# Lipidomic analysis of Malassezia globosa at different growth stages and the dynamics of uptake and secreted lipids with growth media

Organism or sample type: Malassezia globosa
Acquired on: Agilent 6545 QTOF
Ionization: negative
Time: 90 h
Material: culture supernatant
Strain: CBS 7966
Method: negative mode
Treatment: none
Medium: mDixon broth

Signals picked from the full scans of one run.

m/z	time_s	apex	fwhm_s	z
139.007	94	1.7e3	4	-
337.206	94	1.4e3	3	-
844.568	94	1.2e3	3	-
522.295	94	1.1e3	3	-
596.118	94	1.4e3	3	-
377.271	95	2.3e3	3	-
168.836	95	1.6e3	11	-
328.005	95	1.6e3	3	-
165.979	95	1.0e3	3	-
225.796	97	1.1e3	16	-
449.292	97	3.0e3	4	1
130.017	97	1.8e3	13	-
447.313	98	2.0e3	2	-
203.016	98	1.3e3	16	-
167.836	99	1.4e3	10	-
176.020	99	1.3e3	3	-
202.019	100	1.4e3	6	-
174.828	102	1.4e3	2	-
172.830	102	2.2e3	11	-
255.234	102	1.1e3	2	-
264.836	102	1.0e3	4	-
171.831	103	1.4e3	10	-
175.023	103	1.0e3	2	-
982.990	103	2.5e3	15	-
955.972	103	1.6e3	9	-
177.016	103	1.3e3	7	-
356.283	104	1.6e3	4	-
983.993	104	1.0e3	4	-
155.874	104	1.3e3	11	-
504.370	104	1.2e3	5	-
105.017	104	1.0e3	10	-
465.288	105	1.1e3	3	-
125.900	105	2.4e3	16	-
223.798	107	1.7e3	9	-
497.314	108	1.9e3	3	-
146.965	108	1.1e3	4	-
132.013	108	1.7e3	3	-
221.800	108	1.2e3	25	-
607.350	108	1.0e3	3	-
169.833	109	2.3e3	3	-
